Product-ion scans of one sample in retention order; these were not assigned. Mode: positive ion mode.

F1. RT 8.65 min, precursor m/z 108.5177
peak	MZ	INTENSITY
1	99.516	809
2	108.516	999

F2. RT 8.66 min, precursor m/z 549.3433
peak	MZ	INTENSITY
1	95.008	67
2	117.957	125
3	119.955	54
4	157.123	80
5	190.897	94
6	229.916	33
7	262.135	68
8	282.282	74
9	293.202	65
10	313.286	60
11	344.813	46
12	354.835	54
13	355.028	63
14	383.181	66
15	434.846	57
16	453.954	62
17	469.389	999
18	470.395	205
19	471.200	57
20	480.851	93
21	504.668	71
22	523.929	31
23	536.998	85
24	539.499	57
25	546.410	31
26	547.353	51
27	547.401	46

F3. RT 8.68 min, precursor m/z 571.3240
peak	MZ	INTENSITY
1	109.104	201
2	133.084	98
3	189.910	191
4	219.212	138
5	241.096	254
6	282.283	166
7	299.244	106
8	309.342	166
9	343.771	138
10	354.990	257
11	395.344	93
12	401.175	289
13	413.753	234
14	416.323	136
15	436.873	138
16	451.384	415
17	452.384	159
18	473.699	164
19	478.821	206
20	505.334	179
21	533.461	204
22	539.506	204
23	548.878	121
24	557.504	123
25	569.211	176
26	569.404	214
27	569.459	68
28	571.318	999

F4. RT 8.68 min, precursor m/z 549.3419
peak	MZ	INTENSITY
1	257.902	85
2	268.155	57
3	280.166	106
4	281.290	71
5	282.280	71
6	292.934	95
7	300.879	74
8	319.932	112
9	337.194	65
10	378.905	66
11	387.868	100
12	404.234	42
13	412.866	81
14	436.854	122
15	451.377	61
16	469.388	999
17	469.550	57
18	469.712	32
19	470.383	251
20	484.847	70
21	503.360	66
22	509.984	214
23	528.038	90
24	529.668	81
25	535.444	79
26	537.007	252
27	543.918	50
28	547.358	69

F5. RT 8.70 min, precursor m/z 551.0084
peak	MZ	INTENSITY
1	95.007	197
2	119.942	270
3	127.148	184
4	128.076	155
5	190.924	203
6	200.079	245
7	216.926	138
8	226.122	126
9	247.930	203
10	282.273	132
11	283.285	149
12	285.183	155
13	300.899	140
14	342.912	140
15	353.147	130
16	381.241	157
17	413.273	172
18	454.928	134
19	463.018	147
20	469.380	999
21	470.390	300
22	471.415	159
23	512.493	119
24	528.993	201
25	538.993	119
26	540.000	161
27	545.951	170
28	549.419	186

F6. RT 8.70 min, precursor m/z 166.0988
peak	MZ	INTENSITY
1	124.083	145
2	138.090	155
3	166.100	999

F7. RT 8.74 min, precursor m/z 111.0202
peak	MZ	INTENSITY
1	99.859	138
2	106.017	999

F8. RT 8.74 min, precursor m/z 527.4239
peak	MZ	INTENSITY
1	141.164	146
2	185.884	116
3	190.901	274
4	191.132	99
5	208.912	280
6	209.911	98
7	244.848	104
8	286.164	35
9	308.900	118
10	358.840	140
11	365.137	72
12	375.091	107
13	381.808	108
14	462.913	110
15	485.689	89
16	527.429	999

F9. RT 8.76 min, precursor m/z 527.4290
peak	MZ	INTENSITY
1	143.010	42
2	188.910	27
3	190.901	38
4	190.947	40
5	191.907	22
6	217.033	34
7	319.149	18
8	342.764	23
9	343.791	33
10	350.248	43
11	368.205	43
12	403.224	29
13	453.877	40
14	527.430	999

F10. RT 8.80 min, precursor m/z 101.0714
peak	MZ	INTENSITY
1	99.373	75
2	101.071	999

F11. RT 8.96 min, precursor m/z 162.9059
peak	MZ	INTENSITY
1	117.959	426
2	122.082	703
3	134.960	999

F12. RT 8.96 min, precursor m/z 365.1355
peak	MZ	INTENSITY
1	224.066	230
2	241.113	152
3	281.994	221
4	286.104	172
5	304.160	332
6	324.117	72
7	346.819	89
8	363.209	299
9	363.251	152
10	365.135	999

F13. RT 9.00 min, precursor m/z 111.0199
peak	MZ	INTENSITY
1	107.009	999

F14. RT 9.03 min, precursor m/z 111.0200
peak	MZ	INTENSITY
1	100.014	999

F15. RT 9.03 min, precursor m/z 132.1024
peak	MZ	INTENSITY
1	86.096	999
2	102.055	234

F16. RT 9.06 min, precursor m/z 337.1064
peak	MZ	INTENSITY
1	103.076	99
2	145.142	100
3	170.062	82
4	210.153	70
5	272.147	25
6	311.128	86
7	337.104	999

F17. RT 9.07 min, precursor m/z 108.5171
peak	MZ	INTENSITY
1	99.509	999
2	100.510	884

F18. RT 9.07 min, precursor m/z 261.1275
peak	MZ	INTENSITY
1	184.102	999
2	244.118	571

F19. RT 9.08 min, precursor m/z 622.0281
peak	MZ	INTENSITY
1	163.119	170
2	176.140	214
3	190.909	198
4	195.087	222
5	243.914	113
6	246.923	123
7	246.976	210
8	248.921	162
9	258.125	222
10	279.199	131
11	289.945	152
12	312.925	125
13	317.169	166
14	337.113	142
15	339.280	208
16	387.987	113
17	415.974	138
18	477.979	152
19	479.082	127
20	534.870	158
21	540.012	131
22	560.723	160
23	576.376	172
24	597.357	194
25	619.078	140
26	619.551	133
27	620.465	202
28	622.033	999

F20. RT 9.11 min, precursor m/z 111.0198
peak	MZ	INTENSITY
1	110.072	999
2	111.002	216
3	111.056	324
4	111.073	143
5	111.093	597

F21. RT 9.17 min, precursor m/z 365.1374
peak	MZ	INTENSITY
1	329.833	139
2	345.126	142
3	346.211	91
4	347.322	253
5	363.190	211
6	363.252	146
7	363.318	105
8	365.133	999

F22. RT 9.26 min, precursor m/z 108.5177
peak	MZ	INTENSITY
1	108.083	999

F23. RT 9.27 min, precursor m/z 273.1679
peak	MZ	INTENSITY
1	84.957	836
2	107.968	989
3	133.036	999
4	135.974	816
5	148.086	632
6	173.120	969
7	231.961	500
8	246.224	133

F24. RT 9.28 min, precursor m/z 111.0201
peak	MZ	INTENSITY
1	98.006	999

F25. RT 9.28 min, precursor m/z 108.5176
peak	MZ	INTENSITY
1	108.365	999

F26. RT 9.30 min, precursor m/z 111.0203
peak	MZ	INTENSITY
1	100.012	999

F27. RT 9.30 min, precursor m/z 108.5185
peak	MZ	INTENSITY
1	97.157	841
2	97.551	999

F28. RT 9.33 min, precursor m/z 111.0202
peak	MZ	INTENSITY
1	106.020	999

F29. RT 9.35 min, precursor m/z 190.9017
peak	MZ	INTENSITY
1	132.057	692
2	173.069	605
3	190.904	999

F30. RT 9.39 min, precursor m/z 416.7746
peak	MZ	INTENSITY
1	77.107	53
2	80.946	999
3	82.945	437
4	115.075	383
5	176.976	378
6	190.902	383
7	249.080	213
8	250.855	199
9	257.085	320
10	283.153	373
11	285.276	276
12	359.244	466
13	399.055	271
14	415.031	262
15	415.272	606

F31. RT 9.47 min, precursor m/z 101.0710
peak	MZ	INTENSITY
1	100.075	323
2	101.071	999

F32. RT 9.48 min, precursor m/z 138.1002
peak	MZ	INTENSITY
1	137.157	337
2	138.101	999
3	138.179	36

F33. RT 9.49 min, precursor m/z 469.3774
peak	MZ	INTENSITY
1	173.147	74
2	232.790	47
3	244.940	52
4	287.177	199
5	287.214	65
6	301.056	60
7	301.084	46
8	371.397	31
9	378.916	48
10	398.165	33
11	421.782	71
12	440.733	29
13	448.970	43
14	467.275	35
15	467.379	37
16	469.375	999

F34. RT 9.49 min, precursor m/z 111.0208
peak	MZ	INTENSITY
1	100.010	999

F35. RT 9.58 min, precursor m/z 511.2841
peak	MZ	INTENSITY
1	117.089	39
2	142.938	999
3	143.933	39
4	160.942	72
5	168.923	51
6	185.890	51
7	285.871	45
8	337.913	39
9	342.889	47
10	350.752	45
11	364.949	55
12	373.889	30
13	373.903	42
14	422.787	31
15	469.368	71
16	472.396	49
17	489.833	39
18	490.821	47
19	491.747	46
20	511.278	145

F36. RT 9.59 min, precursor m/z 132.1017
peak	MZ	INTENSITY
1	84.946	279
2	86.096	950
3	115.968	162
4	132.104	999

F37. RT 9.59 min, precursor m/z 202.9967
peak	MZ	INTENSITY
1	139.987	477
2	179.978	999
3	185.003	749
4	197.986	461

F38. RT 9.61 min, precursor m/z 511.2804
peak	MZ	INTENSITY
1	126.067	93
2	142.937	999
3	142.959	98
4	158.964	70
5	160.950	308
6	161.952	118
7	185.009	82
8	191.903	96
9	229.066	115
10	240.250	68
11	307.814	79
12	330.103	63
13	344.917	104
14	468.945	52
15	469.371	201
16	491.053	112

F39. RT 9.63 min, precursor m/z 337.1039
peak	MZ	INTENSITY
1	151.101	65
2	151.152	67
3	190.970	49
4	208.913	39
5	271.034	35
6	311.972	22
7	318.975	56
8	335.177	31
9	335.203	43
10	337.107	999

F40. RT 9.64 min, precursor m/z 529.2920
peak	MZ	INTENSITY
1	142.937	999
2	160.949	108
3	175.137	142
4	190.878	106
5	190.900	156
6	191.898	253
7	194.019	175
8	208.914	105
9	208.963	144
10	349.174	232
11	487.360	179
12	509.383	151
13	511.283	584
14	512.283	223
15	513.463	78
16	526.434	76

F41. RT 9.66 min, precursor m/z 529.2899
peak	MZ	INTENSITY
1	142.938	999
2	151.139	126
3	190.905	275
4	196.857	176
5	208.917	174
6	255.946	126
7	294.939	132
8	303.123	197
9	312.872	99
10	360.136	199
11	363.209	160
12	393.286	94
13	412.177	139
14	471.344	86
15	511.284	726
16	512.287	84
17	512.330	50
18	513.020	69
19	514.353	105
20	527.289	111
21	527.396	84

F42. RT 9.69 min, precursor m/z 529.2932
peak	MZ	INTENSITY
1	142.941	622
2	190.907	999
3	192.911	876
4	216.921	638
5	369.191	407
6	388.357	469
7	488.355	261
8	511.281	607
9	512.252	661
10	527.420	530
11	529.293	484

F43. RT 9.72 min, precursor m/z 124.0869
peak	MZ	INTENSITY
1	123.092	106
2	123.113	15
3	123.964	11
4	124.087	999

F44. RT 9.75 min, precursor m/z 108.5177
peak	MZ	INTENSITY
1	108.055	999

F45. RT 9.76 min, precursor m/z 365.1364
peak	MZ	INTENSITY
1	80.949	132
2	126.063	110
3	183.070	97
4	198.869	88
5	226.901	140
6	347.275	80
7	347.321	49
8	363.170	79
9	365.139	999

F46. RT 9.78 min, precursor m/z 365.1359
peak	MZ	INTENSITY
1	80.947	111
2	109.075	144
3	151.097	137
4	196.860	113
5	365.132	999

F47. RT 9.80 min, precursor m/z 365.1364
peak	MZ	INTENSITY
1	101.064	150
2	101.079	142
3	169.894	65
4	172.982	91
5	196.098	84
6	213.110	85
7	227.088	146
8	229.106	136
9	306.906	124
10	347.359	99
11	349.224	99
12	363.188	26
13	365.137	999

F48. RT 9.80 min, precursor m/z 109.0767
peak	MZ	INTENSITY
1	109.079	999
2	109.101	308
3	109.573	50

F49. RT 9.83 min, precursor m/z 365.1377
peak	MZ	INTENSITY
1	185.878	348
2	309.134	999
3	362.933	968
4	362.991	378

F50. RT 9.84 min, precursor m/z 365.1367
peak	MZ	INTENSITY
1	120.992	135
2	131.068	130
3	151.097	140
4	158.968	137
5	167.102	112
6	216.071	166
7	226.951	191
8	231.054	127
9	237.187	69
10	252.961	125
11	275.048	92
12	295.226	112
13	322.972	130
14	328.267	92
15	346.788	125
16	363.187	118
17	365.141	999

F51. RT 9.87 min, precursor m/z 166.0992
peak	MZ	INTENSITY
1	83.058	173
2	118.946	95
3	124.086	396
4	124.106	168
5	125.083	468
6	147.927	188
7	166.095	999

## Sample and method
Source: Homo sapiens
MS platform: maXis
Preparation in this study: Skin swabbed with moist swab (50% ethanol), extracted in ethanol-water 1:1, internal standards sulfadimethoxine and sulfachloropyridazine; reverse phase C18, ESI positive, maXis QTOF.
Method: C18 reverse phase, ESI positive, maXis
Extract: ethanol-water 1:1
Clinical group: healthy
Material: facial skin swab
Data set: Shiseido skin samples
